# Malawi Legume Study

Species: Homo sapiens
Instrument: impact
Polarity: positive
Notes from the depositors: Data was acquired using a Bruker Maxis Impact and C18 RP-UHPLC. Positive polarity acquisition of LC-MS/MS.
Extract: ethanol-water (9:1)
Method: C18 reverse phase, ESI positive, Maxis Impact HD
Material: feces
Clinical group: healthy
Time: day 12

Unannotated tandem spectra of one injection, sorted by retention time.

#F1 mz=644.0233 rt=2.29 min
120.080 1792
162.907 2015
189.055 1717
225.066 1792
277.030 2090
306.963 1717
307.049 2912
326.165 1866
360.982 2537
366.111 2090
371.084 2240
371.154 1940
447.064 2912
478.952 2387
521.999 3508
539.997 2387
602.019 9999
608.760 1792
641.003 7241
641.520 4925
642.007 1792
642.308 1866

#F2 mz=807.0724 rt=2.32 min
279.074 522
403.018 597
412.023 784
421.031 1268
423.993 541
460.146 597
466.869 615
475.062 989
481.103 671
496.376 560
573.660 560
605.122 653
622.018 671
623.087 597
632.561 933
644.010 9999
644.955 840
645.030 1063
654.700 578
655.496 671
657.985 634
703.277 560

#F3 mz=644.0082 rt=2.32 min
82.074 865
164.076 969
198.120 1038
310.944 969
330.988 865
333.055 1315
338.916 1695
369.071 1349
411.009 1177
413.980 1038
477.002 1072
484.999 900
492.664 934
512.198 900
569.006 900
582.849 1384
589.604 1107
595.424 1142
602.012 1246
603.053 1107
641.508 1454
644.018 9999

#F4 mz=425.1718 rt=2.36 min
167.098 1166
186.048 889
187.040 3405
209.995 1288
217.018 920
221.838 1012
233.084 1043
242.046 3191
252.007 1135
284.098 1012
289.094 1074
301.134 1288
309.076 2392
310.078 951
331.216 1565
347.188 1043
372.667 1196
381.154 920
400.909 859
417.042 889
422.695 859
425.172 9999

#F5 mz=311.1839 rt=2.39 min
132.070 317
136.930 359
157.105 348
175.109 285
177.044 274
199.033 243
207.051 306
226.172 338
239.059 296
248.772 370
252.091 464
257.079 274
260.085 232
269.023 348
279.049 253
279.999 306
291.074 243
293.154 581
293.167 644
303.121 1098
304.113 317
311.184 9999

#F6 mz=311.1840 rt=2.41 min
109.100 884
110.070 663
143.117 690
190.002 663
199.050 884
209.093 552
223.106 690
253.089 912
263.085 635
263.154 773
264.117 912
264.151 608
275.860 967
285.099 552
286.085 635
287.036 635
288.931 525
291.168 552
294.211 1243
303.115 1215
309.119 994
311.183 9999

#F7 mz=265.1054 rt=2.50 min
143.088 734
145.049 917
164.085 765
175.042 795
193.046 1070
193.134 1009
195.056 612
199.009 673
221.154 520
244.110 734
256.055 703
261.004 856
265.106 9999

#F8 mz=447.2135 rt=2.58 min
89.107 994
123.046 846
181.050 526
191.064 501
203.073 411
211.081 419
239.072 805
256.059 501
271.098 912
272.102 608
297.078 1487
313.105 1019
314.078 493
314.110 600
331.114 887
357.102 2761
358.101 1232
363.122 402
429.177 567
430.195 879
445.197 4592
447.211 9999

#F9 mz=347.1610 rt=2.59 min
104.073 755
111.046 701
183.112 1051
187.145 916
189.065 1078
204.063 2829
204.101 1698
225.024 1024
233.067 647
239.022 889
246.078 674
264.068 997
280.059 701
284.225 835
285.188 1024
288.910 862
295.034 727
312.088 835
326.117 701
345.138 727
345.220 701
347.160 9999

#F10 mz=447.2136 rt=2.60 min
89.108 1850
181.050 665
221.059 496
224.086 435
237.078 593
256.044 471
271.100 1656
284.993 520
296.065 435
297.078 3506
298.070 484
311.099 460
313.107 1898
314.078 870
357.097 5781
358.104 1088
420.687 653
428.172 1185
430.198 1136
445.115 677
445.201 6674
447.213 9999

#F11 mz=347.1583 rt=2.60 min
123.081 698
123.111 698
172.134 628
178.015 558
189.089 790
204.065 1093
216.037 628
218.093 884
219.160 721
226.122 558
238.040 604
242.141 674
266.008 767
269.944 581
297.073 604
301.151 790
302.155 604
306.945 837
313.214 674
329.118 861
331.116 674
347.156 9999

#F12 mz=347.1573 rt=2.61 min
85.061 797
96.076 773
116.068 749
121.064 628
148.072 604
165.111 701
177.059 604
200.112 676
203.087 724
204.068 1111
207.064 893
223.112 652
255.147 652
296.097 821
301.141 942
303.092 724
313.114 628
328.248 628
329.092 918
345.139 1208
345.194 1014
347.156 9999

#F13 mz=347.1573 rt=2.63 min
121.083 937
169.066 632
169.122 609
185.128 609
195.083 632
203.065 679
204.066 632
214.081 586
222.101 843
239.163 1007
255.135 1030
278.942 679
298.866 609
298.895 655
302.011 655
305.097 1382
308.363 702
308.854 749
325.074 679
328.246 796
345.145 937
347.159 9999

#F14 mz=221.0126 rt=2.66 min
131.017 2171
136.991 1714
140.050 1943
151.004 2800
152.019 1371
156.036 2057
162.990 1771
169.018 4799
174.120 1999
177.051 1200
179.113 1828
181.020 1428
187.026 1200
189.075 1943
196.075 1200
200.081 3257
203.003 1257
211.027 9999
211.143 1200
217.043 1714
218.068 2229
221.013 2171

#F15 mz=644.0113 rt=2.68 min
98.063 599
192.094 616
204.851 805
249.119 548
269.036 496
318.001 548
341.139 445
365.237 582
383.151 462
408.976 514
480.152 719
485.059 1182
505.179 599
527.094 616
539.990 514
563.642 548
565.605 702
618.000 651
641.000 1730
641.193 548
641.265 651
644.007 9999

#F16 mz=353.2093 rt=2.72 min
126.092 1130
136.078 937
159.134 468
164.071 3691
165.056 1185
165.076 592
182.082 868
185.947 441
194.121 482
201.087 386
210.116 9999
211.056 399
211.107 1584
219.151 399
223.101 523
238.128 620
281.084 592
291.061 399
306.998 413
324.064 399
337.972 454
353.207 1254

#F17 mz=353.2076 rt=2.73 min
83.083 911
122.066 575
126.091 655
136.074 1598
146.080 591
157.096 479
164.073 5078
165.055 2141
182.080 862
194.115 463
208.096 431
210.113 9999
210.991 431
211.096 495
211.116 559
225.043 479
244.140 687
263.132 575
266.997 479
318.160 463
326.075 447
347.204 719

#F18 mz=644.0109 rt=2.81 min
166.085 240
176.941 240
202.092 277
230.086 323
248.976 249
278.697 268
305.209 277
341.166 249
373.938 277
486.746 268
497.204 268
551.604 305
572.048 305
602.038 895
618.966 258
622.039 388
626.226 268
640.994 2290
641.340 388
641.507 416
642.236 258
644.009 9999

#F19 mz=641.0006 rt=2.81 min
153.073 6557
183.148 8852
231.058 4589
251.070 4917
252.983 5576
284.113 9999
288.074 5410
293.144 4917
301.988 5244
347.050 5082
371.966 5410
373.961 5410
498.663 5576
506.571 5737
549.253 8686
550.224 4753
575.539 5576
582.018 5244
622.037 5737
624.785 5410
639.283 7377
641.008 9018

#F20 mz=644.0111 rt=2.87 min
105.037 473
115.090 508
181.084 490
191.029 578
196.097 1454
291.047 543
304.154 560
353.141 578
378.932 735
392.115 508
402.456 543
403.118 473
472.934 578
520.085 490
539.999 543
545.204 543
599.837 578
602.032 718
637.251 771
641.016 665
642.331 806
644.007 9999

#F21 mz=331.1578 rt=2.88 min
84.078 4543
86.096 5270
105.024 5996
111.121 4908
130.073 6179
163.082 5087
176.977 4360
181.049 4908
190.084 4908
197.052 5452
197.079 4908
206.077 4726
239.107 5452
247.081 4360
255.143 5996
256.042 5818
265.032 4726
267.095 4726
269.079 4726
291.963 4360
308.998 4908
329.149 9999

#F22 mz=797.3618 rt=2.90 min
129.065 721
140.056 655
248.146 655
252.137 873
272.142 677
289.104 699
313.956 699
347.172 699
416.103 808
441.164 1092
521.192 917
541.023 699
542.146 742
544.698 742
563.254 939
613.876 808
627.247 786
643.116 721
649.545 983
685.280 655
694.342 786
797.359 9999

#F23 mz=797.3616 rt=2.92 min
178.143 692
207.113 669
256.077 804
262.088 893
310.215 669
325.081 692
371.097 692
381.149 781
411.982 714
429.178 915
463.475 737
483.384 737
501.015 759
540.229 893
549.584 1005
579.604 870
582.932 870
625.312 737
666.281 759
684.230 692
779.344 982
797.363 9999

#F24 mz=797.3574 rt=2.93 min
143.119 817
222.087 1063
301.952 735
333.204 735
360.141 899
421.160 899
445.037 735
453.088 1090
487.192 763
489.220 1063
540.007 1880
553.190 1254
575.031 763
582.039 817
584.077 1035
603.194 790
624.114 763
639.275 1063
673.985 981
776.191 1389
777.312 926
797.364 9999

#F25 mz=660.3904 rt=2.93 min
132.101 1111
175.109 2048
187.147 1841
196.100 1979
197.134 1459
203.115 1215
214.117 1597
298.173 1459
299.210 1597
329.201 1180
350.180 1215
356.155 1180
401.045 1562
430.213 1319
493.267 1423
497.309 1423
501.304 1250
511.293 2014
528.383 1250
529.298 2257
651.026 1146
660.390 9999

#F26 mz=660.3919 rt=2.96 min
157.101 609
171.023 462
175.110 850
185.091 572
187.141 453
203.102 960
214.116 609
228.136 628
257.139 517
299.212 757
327.199 572
329.085 443
352.229 646
373.100 554
373.211 1025
394.209 609
412.217 628
501.302 776
504.169 471
511.294 646
529.293 1274
660.391 9999

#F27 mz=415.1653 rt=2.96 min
123.042 1123
149.075 805
165.025 826
169.054 678
171.029 847
189.045 784
209.047 763
223.158 784
225.040 911
227.056 2712
233.072 932
240.108 805
245.071 9999
246.079 911
247.079 890
263.081 8007
264.086 720
281.117 805
281.131 953
341.973 699
413.168 784
415.165 8832

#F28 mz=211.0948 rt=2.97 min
95.076 1108
99.986 443
117.999 499
122.059 582
151.037 526
162.024 942
163.032 609
174.095 499
175.109 443
188.021 637
188.066 1191
192.033 665
211.093 9999

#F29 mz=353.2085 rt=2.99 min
133.092 1033
140.105 1581
150.044 1307
152.068 1064
166.090 973
203.111 1094
207.956 1003
224.171 1094
230.133 1094
233.994 942
272.140 973
273.132 942
286.111 1459
289.152 4863
290.158 1975
307.099 1033
307.166 9999
308.167 1428
315.211 973
319.048 1246
338.113 973
353.208 3496

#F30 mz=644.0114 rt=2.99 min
138.062 476
166.995 476
183.057 460
201.976 460
285.042 476
301.146 555
308.041 492
340.418 587
415.995 492
428.291 651
442.168 524
448.955 460
463.548 492
469.213 476
488.185 524
579.646 476
592.760 476
602.026 857
619.428 492
622.038 1158
640.997 1063
644.009 9999

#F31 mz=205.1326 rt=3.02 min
107.046 347
144.985 275
146.913 231
147.073 362
152.004 246
152.063 536
155.995 391
168.100 289
173.083 333
178.122 2127
179.120 347
181.947 304
183.080 449
185.068 391
192.079 1317
194.036 376
196.136 347
203.017 420
203.045 478
205.134 9999

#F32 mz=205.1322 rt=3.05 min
91.057 599
105.038 506
105.060 487
107.047 861
116.985 431
125.067 580
126.092 599
138.088 506
143.000 468
149.098 412
163.002 487
178.114 1011
183.075 674
185.036 449
192.073 487
193.043 431
194.070 618
195.017 731
196.129 468
200.008 468
201.081 543
205.132 9999

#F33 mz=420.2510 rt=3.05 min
86.098 964
121.025 474
121.103 660
168.103 778
179.082 541
188.922 525
195.108 694
207.066 474
251.122 474
277.152 863
284.826 677
295.165 1810
317.971 491
325.666 609
340.114 541
381.097 609
385.476 609
395.121 541
395.151 1015
396.964 541
403.007 575
420.249 9999

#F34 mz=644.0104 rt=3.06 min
147.113 736
268.994 1061
318.208 671
331.155 714
335.664 671
336.135 757
378.960 693
446.260 779
451.126 757
451.225 671
492.120 823
516.506 671
533.940 757
572.657 736
583.064 714
584.280 779
601.524 693
639.226 693
640.959 714
641.011 931
641.505 1212
644.017 9999

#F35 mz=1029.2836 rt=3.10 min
325.079 536
343.087 1902
344.091 432
369.066 2084
387.076 9604
388.078 1915
389.083 369
405.087 645
699.174 9999
700.176 3518
701.181 968

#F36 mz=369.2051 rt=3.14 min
95.045 726
138.053 2318
166.084 1250
167.094 685
173.107 1069
181.049 1854
184.099 766
184.127 1169
208.097 7763
209.085 1472
209.103 1512
226.111 9999
227.040 705
227.113 2076
244.128 887
296.107 746
308.145 1129
326.083 746
343.048 786
343.086 1271
348.953 746
367.206 746

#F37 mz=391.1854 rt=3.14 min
97.064 946
136.060 1487
143.066 946
144.861 1452
173.017 1014
177.078 878
207.052 2398
221.138 946
246.208 1182
251.169 1216
253.087 1621
258.021 980
263.115 1250
345.161 878
347.157 1115
349.007 1926
359.996 980
367.048 1115
380.065 980
389.107 1689
389.217 2534
391.185 9999

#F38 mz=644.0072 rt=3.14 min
157.071 773
183.052 623
224.103 673
247.091 773
308.227 873
331.127 698
343.087 648
354.080 773
362.102 748
363.257 623
387.080 1595
401.118 698
481.288 673
481.914 748
483.547 623
514.225 798
517.158 873
522.220 748
587.660 972
602.011 1296
624.323 923
644.006 9999

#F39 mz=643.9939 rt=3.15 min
309.070 7364
313.050 9210
328.024 8421
344.105 8421
356.071 9999
357.169 8682
359.031 8943
376.949 7364
386.991 7892
446.020 9471
499.501 9732
518.518 9471
525.056 8682
529.023 8682
532.047 7631
542.032 8682
562.539 8682
579.134 7631
602.032 7892
604.185 7892
608.315 8682
641.000 7631

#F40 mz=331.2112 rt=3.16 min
108.051 1152
119.049 1084
121.103 1288
149.065 1831
160.142 1017
173.060 1322
178.062 983
179.091 2033
193.103 1390
207.078 1864
210.070 1492
225.088 3357
249.087 1457
254.105 1186
266.216 1356
267.103 9999
277.081 1254
295.100 9896
296.105 4033
313.115 1254
329.199 2272
331.208 6879

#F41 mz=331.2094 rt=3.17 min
131.013 1051
145.068 2132
149.066 1621
158.996 1021
173.054 901
176.081 1021
182.072 931
189.069 901
205.065 991
209.115 961
221.098 1141
223.072 1081
225.092 3484
249.086 1771
267.103 6484
285.101 1141
295.095 4834
295.256 1081
296.097 2793
314.233 931
329.678 1111
331.208 9999

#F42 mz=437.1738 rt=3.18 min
195.096 470
200.220 497
232.801 456
265.127 470
275.977 470
323.098 622
334.049 552
350.083 511
363.032 511
366.099 2154
367.970 801
378.094 3576
379.098 525
387.087 511
398.656 470
416.480 470
419.139 622
420.144 2639
421.125 539
428.207 470
435.244 483
437.169 9999

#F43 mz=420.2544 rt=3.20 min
75.955 656
147.065 656
191.070 701
194.103 769
196.103 633
217.136 633
218.073 724
224.130 2873
249.085 724
249.159 1855
252.933 656
254.110 656
288.041 746
295.174 2715
348.203 769
349.214 656
383.113 724
390.415 1131
391.805 928
400.205 679
418.261 882
420.250 9999

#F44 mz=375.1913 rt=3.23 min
117.095 1524
124.989 1951
131.983 1524
133.088 1829
186.954 2135
191.055 9999
192.053 2072
195.125 1464
209.070 2683
233.956 1707
269.110 1891
272.140 1829
280.112 1524
282.107 1829
285.004 1646
318.143 1768
331.221 2072
334.178 1891
345.161 1646
346.995 1585
366.438 1646
372.926 1585

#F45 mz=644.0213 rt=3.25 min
170.103 666
202.044 727
242.035 626
253.048 707
282.056 566
291.186 687
301.081 566
303.135 566
365.084 687
387.226 566
408.141 586
409.062 646
415.208 606
432.154 666
434.037 626
446.089 566
513.252 566
518.178 646
595.010 687
609.323 666
640.993 990
644.012 9999

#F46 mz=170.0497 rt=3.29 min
91.054 1527
103.056 489
105.070 9999
106.065 489
127.982 387
133.061 1323
136.104 346
137.925 366
142.088 590
146.028 489
148.051 489
152.008 407
165.993 509
170.048 2790

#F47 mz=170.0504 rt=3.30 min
87.955 931
88.955 810
97.011 810
105.069 9999
106.072 841
106.965 630
153.133 1021
170.051 9276

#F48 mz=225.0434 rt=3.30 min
84.080 4038
125.049 4421
131.974 4038
132.960 5574
149.014 4038
159.965 4616
165.055 4229
168.023 4229
171.988 8076
177.099 4421
180.046 5961
185.041 5961
185.055 7114
196.094 8650
197.060 4808
202.035 5770
202.144 5000
206.175 6153
207.031 9999
216.067 8842
221.007 5191
225.040 7497

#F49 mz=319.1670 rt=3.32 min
85.063 1766
105.066 1104
133.063 1199
134.061 3154
138.057 1104
148.077 5898
166.086 9398
168.106 1830
176.071 1577
186.089 1136
194.082 9999
195.037 1545
195.086 1861
196.093 2680
229.136 1609
259.086 1483
269.074 1734
273.164 1167
277.097 2176
283.152 1199
291.163 2113
301.153 3532

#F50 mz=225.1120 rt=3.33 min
121.098 478
137.024 583
138.093 769
143.081 716
160.984 610
181.026 875
185.035 663
189.063 716
194.057 1061
201.126 583
202.014 1061
225.112 9999

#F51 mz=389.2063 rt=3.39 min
122.064 460
151.074 368
158.111 525
164.066 368
178.084 1774
192.029 407
205.072 3127
206.073 604
209.125 368
221.116 525
223.090 434
238.013 420
238.040 710
256.047 710
277.095 539
323.092 630
337.066 591
342.224 381
348.153 460
360.018 420
387.084 486
389.205 9999

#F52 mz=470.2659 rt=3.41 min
110.072 256
124.079 571
126.093 557
156.079 696
164.074 322
166.088 249
175.037 278
180.103 388
256.052 256
271.151 271
272.155 322
273.157 264
285.159 476
344.178 740
345.181 4489
346.223 256
404.890 242
456.221 300
462.667 242
467.238 256
468.310 549
470.266 9999

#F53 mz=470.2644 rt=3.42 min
121.110 827
156.077 2651
166.083 1947
180.101 1800
196.935 754
211.146 851
224.100 754
226.159 925
249.114 973
272.163 1216
276.018 827
285.165 1435
334.152 1289
345.183 5278
346.185 1338
347.179 827
407.999 997
411.182 1144
467.260 973
467.293 2190
468.309 2335
470.267 9999

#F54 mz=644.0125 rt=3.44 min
165.065 592
177.222 627
224.115 627
253.074 697
281.144 644
354.083 610
359.129 610
370.203 732
469.223 697
484.238 1881
485.251 1167
499.260 610
502.274 610
566.121 697
572.926 697
602.030 1567
613.061 714
640.361 871
641.017 1516
641.354 975
642.368 627
644.008 9999

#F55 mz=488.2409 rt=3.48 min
126.087 1142
137.991 919
147.114 1003
157.061 1142
221.161 975
236.196 947
270.105 1393
301.159 1003
328.135 919
341.912 975
345.146 9999
346.111 1142
346.145 1671
410.221 1197
410.851 1031
424.230 975
470.240 1086
471.234 1058
485.291 1031
486.228 1254
486.294 1671
488.244 2368

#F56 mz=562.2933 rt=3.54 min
126.090 428
221.133 442
250.958 456
256.124 787
257.132 953
258.111 801
285.159 566
330.158 1188
331.167 2417
332.163 760
337.121 663
345.110 580
367.186 497
368.105 552
377.166 746
437.209 3425
438.221 2003
456.207 497
488.984 594
559.311 552
560.295 483
562.291 9999

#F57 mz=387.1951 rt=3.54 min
175.068 853
176.116 765
185.094 706
185.953 882
195.120 735
199.118 912
206.046 1294
215.051 853
216.999 706
217.071 970
269.153 735
339.116 882
339.231 794
341.106 970
341.158 1059
362.720 706
363.248 706
367.168 735
368.076 941
370.135 706
385.176 1206
387.190 9999

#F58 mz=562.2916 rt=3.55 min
126.092 1061
149.012 630
156.111 569
195.107 662
198.090 662
250.078 569
257.130 923
258.112 1523
259.118 707
313.154 600
330.162 1815
331.164 2046
332.174 692
335.953 585
344.143 538
436.019 692
437.213 4660
438.212 815
456.255 769
484.316 707
559.327 831
562.292 9999

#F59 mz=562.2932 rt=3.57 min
126.092 763
216.107 432
216.143 432
258.115 1183
300.175 611
303.173 471
315.138 432
330.158 1463
331.141 814
331.169 2710
332.173 1094
343.166 699
361.116 432
399.128 458
425.096 445
436.192 674
437.206 3779
438.208 560
457.259 623
464.199 509
465.148 471
562.290 9999

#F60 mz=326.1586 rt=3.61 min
114.962 875
119.089 816
121.100 1457
126.092 1341
130.078 1371
138.127 933
151.036 991
154.110 729
155.122 904
189.026 1399
217.140 699
222.034 758
267.259 729
269.985 875
291.189 1224
300.134 991
305.149 1545
306.069 729
311.187 1108
321.089 787
324.134 933
326.159 9999

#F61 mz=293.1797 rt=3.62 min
99.083 578
108.082 1595
150.095 921
151.109 535
168.103 9999
215.106 343
226.127 396
227.101 310
275.179 525
276.185 760
277.221 385
293.178 3318

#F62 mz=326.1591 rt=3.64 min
116.002 433
126.089 402
130.088 618
153.032 448
165.021 417
179.058 464
226.142 386
242.072 510
250.175 541
252.149 464
256.047 402
275.715 510
292.170 402
292.702 433
294.121 402
294.680 479
297.099 464
299.092 402
309.207 479
310.241 603
314.036 386
326.158 9999

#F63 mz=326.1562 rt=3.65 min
126.092 594
133.099 594
169.053 522
186.129 522
187.110 570
189.114 522
221.114 594
249.979 736
267.117 807
275.017 903
280.936 1116
283.037 665
298.095 689
308.700 594
310.207 641
310.243 594
318.894 736
323.104 546
323.133 736
324.122 1211
324.174 784
326.157 9999
